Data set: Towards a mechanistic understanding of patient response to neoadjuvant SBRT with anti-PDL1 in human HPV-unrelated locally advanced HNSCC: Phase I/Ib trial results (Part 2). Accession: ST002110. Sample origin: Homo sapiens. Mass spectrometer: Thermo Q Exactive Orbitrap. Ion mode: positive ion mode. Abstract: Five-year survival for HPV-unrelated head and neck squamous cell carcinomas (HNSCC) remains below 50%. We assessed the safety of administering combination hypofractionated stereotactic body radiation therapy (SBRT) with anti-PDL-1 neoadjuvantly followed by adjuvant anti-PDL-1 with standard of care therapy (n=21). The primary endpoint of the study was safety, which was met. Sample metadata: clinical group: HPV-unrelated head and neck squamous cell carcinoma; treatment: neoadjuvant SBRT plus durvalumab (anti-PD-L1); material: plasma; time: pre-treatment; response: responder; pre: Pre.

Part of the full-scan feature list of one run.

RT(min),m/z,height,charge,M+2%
0.70,677.784,3.1e5,-,-
0.70,658.740,2.5e5,-,-
0.70,187.097,1.5e5,-,-
0.70,735.796,1.1e5,-,-
0.70,541.864,1.0e5,-,-
0.70,544.822,9.8e4,-,-
0.71,522.841,1.2e5,-,-
0.71,184.985,8.0e4,-,-
0.71,174.042,7.6e4,-,-
0.71,191.057,3.6e4,-,-
0.71,148.039,4.0e5,1,-
0.71,367.892,3.4e5,-,-
0.71,673.813,2.7e5,-,-
0.71,401.994,2.4e5,-,-
0.71,193.056,1.4e5,-,-
0.71,292.912,8.6e4,-,-
0.72,219.040,4.2e5,-,-
0.72,487.871,3.6e5,-,-
0.72,342.957,2.9e5,-,-
0.72,317.948,1.8e5,-,-
0.72,314.962,1.6e5,-,-
0.72,633.752,1.5e5,-,-
0.72,554.756,1.4e5,-,-
0.72,468.853,1.2e5,-,-
0.72,359.903,8.7e4,-,-
0.72,273.955,7.3e4,-,-
0.72,554.868,4.7e4,-,-
0.72,94.065,4.2e4,-,-
0.72,269.032,3.6e4,-,-
0.72,155.106,3.6e4,-,-
0.73,304.978,4.6e4,-,-
0.73,426.843,3.3e5,-,-
0.73,187.050,3.0e5,1,-
0.73,215.045,1.0e5,-,-
0.73,399.856,1.0e5,-,-
0.73,118.052,9.1e4,-,-
0.73,75.080,7.9e4,-,-
0.73,205.061,7.4e4,-,-
0.73,649.807,6.8e4,-,-
0.73,87.080,3.1e4,-,-
0.74,189.066,3.4e5,-,-
0.74,300.946,1.8e5,-,-
0.74,188.058,1.5e5,-,-
0.74,319.941,1.2e5,-,-
0.74,403.850,1.1e5,-,-
0.74,445.861,9.3e4,-,-
0.74,159.055,9.2e4,-,-
0.74,642.736,7.4e4,-,-
0.74,441.866,5.1e4,-,-
0.74,316.978,4.2e4,-,-
0.74,596.765,7.1e4,-,-
0.74,368.393,5.6e4,-,-
0.74,388.405,5.6e4,-,-
0.74,75.044,5.1e4,-,-
0.74,228.232,3.2e4,-,-
0.74,108.022,2.7e4,-,-
0.75,159.092,3.6e4,-,-
0.75,343.960,3.4e4,-,-
0.75,85.078,7.4e4,-,-
0.75,69.070,3.0e4,-,-
0.75,143.107,3.0e4,-,-
0.75,104.053,2.7e4,-,-
0.76,657.818,2.6e5,-,-
0.76,171.099,1.3e5,-,-
0.76,375.878,1.0e5,-,-
0.76,363.976,9.5e4,-,-
0.76,274.967,5.3e4,-,-
0.76,124.087,5.1e4,-,-
0.76,190.069,4.6e4,-,-
0.76,144.138,3.3e4,-,-
0.76,377.377,2.6e5,2,-
0.76,687.829,2.0e5,-,-
0.76,376.878,1.2e5,-,-
0.76,313.925,4.3e4,-,-
0.76,195.088,3.4e4,-,-
0.77,293.910,5.6e4,-,-
0.77,95.085,3.2e4,-,-
0.77,658.739,3.6e5,-,-
0.77,139.018,1.3e5,-,-
0.77,698.729,6.6e4,-,-
0.77,747.697,5.6e4,-,-
0.77,760.881,4.7e4,-,-
0.77,158.567,2.2e4,-,-
0.78,701.845,4.6e4,-,-
0.78,94.045,2.6e5,-,-
0.78,111.039,2.6e5,-,-
0.78,122.547,1.4e5,-,-
0.78,716.699,9.0e4,-,-
0.78,120.025,7.7e4,-,-
0.78,80.948,6.0e4,-,-
0.78,844.751,5.4e4,-,-
0.78,79.498,5.4e4,-,-
0.78,258.980,5.2e4,-,-
0.78,336.944,5.0e4,-,-
0.78,895.690,4.8e4,-,-
0.78,148.042,4.0e4,-,-
0.78,295.024,3.3e4,-,-
0.79,137.046,4.2e5,-,-
0.79,175.955,2.3e5,-,-
0.79,133.032,1.8e5,-,-
0.79,862.723,1.2e5,-,-
0.79,174.957,1.2e5,-,-
0.79,748.697,8.9e4,1,-
0.79,218.978,6.7e4,-,-
0.79,183.084,6.5e4,-,-
0.79,719.855,5.6e4,-,-
0.79,215.983,4.8e4,-,-
0.79,451.006,4.6e4,-,-
0.79,313.034,4.5e4,-,-
0.79,147.044,4.4e4,-,-
0.79,113.107,4.3e4,-,-
0.79,152.995,4.2e4,-,-
0.79,141.989,3.8e4,-,-
0.79,181.122,3.5e4,-,-
0.79,73.065,2.9e4,-,-
0.80,256.042,3.4e5,1,-
0.80,795.849,2.1e5,-,-
0.80,216.981,1.7e5,-,-
0.80,167.013,1.5e5,-,-
0.80,165.055,1.4e5,-,-
0.80,131.534,1.3e5,-,-
0.80,486.864,1.2e5,-,-
0.80,127.979,1.2e5,-,-
0.80,108.023,1.0e5,-,-
0.80,147.113,1.0e5,-,-
0.80,132.531,7.9e4,-,-
0.80,157.021,7.0e4,-,-
0.80,109.521,6.7e4,-,-
0.80,252.972,6.3e4,-,-
0.80,104.053,5.6e4,-,-
0.80,277.972,4.9e4,-,-
0.80,140.991,4.7e4,-,-
0.80,264.964,4.7e4,-,-
0.80,163.039,3.9e4,-,-
0.80,70.013,3.9e4,-,-
0.80,94.545,3.5e4,-,-
0.80,196.091,2.9e4,-,-
0.80,172.004,1.5e5,-,-
0.80,717.700,1.5e5,-,-
0.80,99.531,1.4e5,-,-
0.80,169.006,1.2e5,-,-
0.80,142.991,9.8e4,-,-
0.80,183.020,7.6e4,-,-
0.80,166.026,7.0e4,-,-
0.80,112.519,6.1e4,-,-
0.80,155.003,5.8e4,-,-
0.80,757.726,5.5e4,-,-
0.80,860.721,5.5e4,-,-
0.80,714.701,5.4e4,-,-
0.80,140.082,5.2e4,-,-
0.80,301.141,5.0e4,-,-
0.80,171.006,4.7e4,-,-
0.80,196.016,4.7e4,-,-
0.80,241.031,4.5e4,-,-
0.80,304.024,4.3e4,-,-
0.80,135.101,3.7e4,-,-
0.80,133.097,3.6e4,-,-
0.80,249.018,3.4e4,-,-
0.80,153.993,3.2e4,-,-
0.80,213.983,3.0e4,-,-
0.80,432.364,2.8e4,-,-
0.81,134.039,1.6e5,-,-
0.81,130.978,1.1e5,-,-
0.81,272.007,8.3e4,-,-
0.81,129.102,7.2e4,-,-
0.81,98.096,5.5e4,-,-
0.81,107.019,5.3e4,-,-
0.81,103.086,5.3e4,-,-
0.81,132.048,4.4e4,-,-
0.81,102.535,4.2e4,-,-
0.81,148.988,4.0e4,-,-
0.81,138.995,3.8e4,-,-
0.81,119.081,3.4e4,-,-
0.81,121.023,3.1e4,-,-
0.81,217.979,2.9e4,-,-
0.81,117.102,2.8e5,-,-
0.81,106.086,1.2e5,-,-
0.81,689.846,1.0e5,-,-
0.81,99.092,9.8e4,-,-
0.81,89.071,8.1e4,-,-
0.81,124.956,4.3e4,-,-
0.81,90.091,4.2e4,-,-
0.81,199.180,4.0e4,-,-
0.81,109.022,3.3e4,-,-
0.81,95.044,3.3e4,-,-
0.81,211.008,2.8e4,-,-
0.82,181.033,9.4e4,-,-
0.82,210.009,7.6e4,-,-
0.82,131.985,4.2e4,-,-
0.82,145.097,4.0e4,-,-
0.82,167.017,3.8e4,-,-
0.82,254.113,3.0e4,-,-
0.82,228.232,2.9e4,-,-
0.82,227.009,6.8e4,-,-
0.82,342.029,5.6e4,-,-
0.82,145.990,4.1e4,-,-
0.82,317.939,3.1e4,-,-
0.83,140.996,2.0e5,-,-
0.83,116.107,1.4e5,-,-
0.83,388.955,7.0e4,-,-
0.83,130.988,5.8e4,-,-
0.83,183.029,5.6e4,-,-
0.83,171.034,3.7e4,-,-
0.83,256.030,3.1e4,-,-
0.83,366.954,2.6e4,-,-
0.83,702.839,2.4e4,-,-
0.83,180.034,8.4e4,-,-
0.83,301.003,8.4e4,-,-
0.83,315.079,7.5e4,-,-
0.83,159.013,7.0e4,-,-
0.83,106.520,6.2e4,-,-
0.83,236.956,6.1e4,-,-
0.83,299.932,4.6e4,-,-
0.83,176.983,4.4e4,-,-
0.83,96.515,4.2e4,-,-
0.83,233.982,4.2e4,-,-
0.83,190.979,4.2e4,-,-
0.83,79.018,3.9e4,-,-
0.83,150.996,3.5e4,-,-
0.83,170.010,2.6e4,-,-
0.84,237.955,9.6e4,-,-
0.84,463.960,9.0e4,-,-
0.84,371.020,8.9e4,-,-
0.84,281.922,8.4e4,-,-
0.84,134.117,7.8e4,-,-
0.84,168.983,7.7e4,-,-
0.84,166.018,7.0e4,-,-
0.84,319.014,6.4e4,-,-
0.84,322.949,5.5e4,-,-
0.84,464.955,5.3e4,-,-
0.84,387.957,4.8e4,-,-
0.84,125.972,4.7e4,-,-
0.84,72.044,4.4e4,-,-
0.84,176.953,4.1e4,-,-
0.84,162.034,3.7e4,-,-
0.84,283.919,3.2e4,-,-
0.84,208.065,3.1e4,-,-
0.84,190.987,2.7e4,-,-
0.85,113.071,1.2e5,-,-
0.85,329.006,5.6e4,-,-
0.85,186.993,3.2e4,-,-
0.85,179.093,4.0e4,-,-
0.86,335.977,6.6e4,-,-
0.86,276.986,4.6e4,-,-
0.86,129.980,4.1e4,-,-
0.86,115.086,8.5e4,-,-
0.86,462.962,8.0e4,-,-
0.86,325.006,7.1e4,-,-
0.86,321.998,5.2e4,-,-
0.86,563.948,3.5e4,-,-
0.87,423.008,1.0e5,-,-
0.87,459.954,6.6e4,-,-
0.87,326.004,4.5e4,-,-
0.87,224.128,3.7e4,-,-
0.87,430.028,3.6e4,-,-
0.87,254.123,3.6e4,-,-
0.87,337.014,2.9e4,-,-
0.87,402.087,2.8e5,-,-
0.87,133.032,2.7e5,-,-
0.87,328.983,1.8e5,-,-
0.87,615.034,1.4e5,-,-
0.87,510.861,1.3e5,-,-
0.87,123.055,1.3e5,-,-
0.87,308.021,1.1e5,-,-
0.87,473.948,1.1e5,-,-
0.87,125.023,1.0e5,-,-
0.87,171.029,8.9e4,-,-
0.87,180.029,8.2e4,-,-
0.87,143.034,8.1e4,-,-
0.87,539.955,7.8e4,1,-
0.87,450.959,7.4e4,-,-
0.87,152.034,7.2e4,-,-
0.87,104.053,5.8e4,-,-
0.87,526.954,5.8e4,-,-
0.87,654.988,5.5e4,-,-
0.87,347.928,5.4e4,-,-
0.87,630.000,5.3e4,-,-
0.87,199.042,5.1e4,-,-
0.87,536.956,4.6e4,-,-
0.87,293.973,4.3e4,-,-
0.87,307.991,3.9e4,-,-
0.87,173.081,3.8e4,-,-
0.87,304.024,3.2e4,-,-
0.88,230.990,3.3e5,-,-
0.88,393.982,2.4e5,1,-
0.88,634.006,2.1e5,1,-
0.88,123.044,1.7e5,-,-
0.88,633.008,1.6e5,-,-
0.88,68.997,1.5e5,-,-
0.88,435.977,1.5e5,1,-
0.88,305.967,1.4e5,-,-
0.88,433.978,1.4e5,-,-
0.88,469.999,1.2e5,-,-
0.88,451.988,1.2e5,-,-
0.88,96.044,1.2e5,-,-
0.88,87.008,1.2e5,-,-
0.88,621.005,1.0e5,-,-
0.88,631.007,9.8e4,-,-
0.88,806.802,8.9e4,-,-
0.88,538.956,8.4e4,-,-
0.88,426.982,8.3e4,-,-
0.88,229.155,8.3e4,-,-
0.88,354.012,7.8e4,-,-
0.88,655.988,7.6e4,-,-
0.88,535.950,7.5e4,-,-
0.88,427.981,7.4e4,-,-
0.88,350.015,7.0e4,-,-
0.88,235.092,6.6e4,-,-
0.88,446.004,6.3e4,-,-
0.88,238.988,5.8e4,-,-
0.88,356.010,5.4e4,-,-
0.88,415.964,5.3e4,-,-
0.88,702.888,5.2e4,-,-
0.88,529.041,4.8e4,-,-
0.88,189.039,4.4e4,-,-
0.88,304.983,4.3e4,-,-
0.88,245.980,3.8e4,-,-
0.88,295.974,3.7e4,-,-
0.88,475.946,3.6e4,-,-
0.88,307.024,3.4e4,-,-
0.88,286.983,3.3e4,-,-
0.88,446.974,3.3e4,-,-
0.88,148.039,3.2e4,-,-
0.88,318.999,2.8e4,-,-
0.89,165.055,4.2e5,-,-
0.89,287.980,4.2e5,-,-
0.89,212.008,1.7e5,-,-
0.89,211.058,1.0e5,-,-
0.89,192.069,9.9e4,-,-
0.89,119.049,6.8e4,-,-
0.89,538.036,5.0e4,-,-
0.89,235.003,4.7e4,-,-
0.89,127.039,3.3e4,-,-
0.89,146.081,3.1e4,-,-
0.89,143.107,2.8e4,-,-
0.89,332.004,2.8e5,-,-
0.89,331.007,2.7e5,-,-
0.89,333.001,1.0e5,-,-
0.89,310.003,6.5e4,-,-
0.89,328.014,5.8e4,-,-
0.89,233.138,5.7e4,-,-
0.89,169.097,5.6e4,-,-
0.89,518.892,4.1e4,-,-
0.89,85.078,3.3e4,-,-
0.90,219.966,1.1e5,-,-
0.90,294.959,5.7e4,-,-
0.90,220.994,3.7e4,-,-
0.90,672.830,3.5e4,-,-
0.90,142.086,3.2e4,-,-
0.90,432.364,5.0e4,-,-
0.90,261.009,3.4e4,-,-
0.90,101.096,2.4e4,-,-
0.91,291.975,2.3e5,-,-
0.91,262.997,1.7e5,-,-
0.91,863.721,1.5e5,1,-
0.91,243.986,9.8e4,-,-
0.91,281.008,7.4e4,-,-
0.91,747.875,4.5e4,-,-
0.91,324.128,4.4e4,-,-
0.91,288.983,4.3e4,-,-
0.91,180.034,4.1e4,-,-
0.91,170.010,4.0e4,-,-
0.91,304.998,3.1e4,-,-
0.91,83.085,3.1e4,-,-
0.91,227.200,2.9e4,-,-
0.91,99.080,2.8e4,-,-
0.91,144.997,7.0e4,-,-
0.91,196.993,5.6e4,-,-
0.91,158.118,4.6e4,-,-
0.91,539.868,3.5e4,-,-
0.91,240.008,2.8e4,-,-
0.92,282.930,3.2e4,-,-
0.92,169.013,4.2e4,-,-
0.93,240.987,9.9e4,-,-
0.93,167.017,4.5e4,-,-
0.93,92.071,3.9e4,-,-
0.93,124.039,3.2e4,-,-
0.93,96.515,2.7e4,-,-
0.94,168.013,4.3e5,-,-
0.94,332.977,1.2e5,-,-
0.94,87.055,6.1e4,-,-
0.94,112.519,5.6e4,-,-
0.94,120.102,5.3e4,-,-
0.94,276.986,5.0e4,-,-
0.94,314.982,3.9e4,-,-
0.94,172.992,4.6e4,-,-
0.94,127.972,2.8e4,-,-
0.95,214.003,1.2e5,-,-
0.95,153.002,4.9e4,-,-
0.95,187.126,4.7e4,-,-
0.95,128.071,3.8e4,-,-
0.95,139.087,3.5e4,-,-
0.95,132.048,3.1e4,-,-
0.95,228.232,3.0e4,-,-
0.95,196.045,3.1e5,-,-
0.95,172.977,3.1e5,-,-
0.95,291.951,3.0e5,-,-
0.95,196.008,1.6e5,-,-
0.95,281.922,1.1e5,-,-
0.95,322.949,6.9e4,-,-
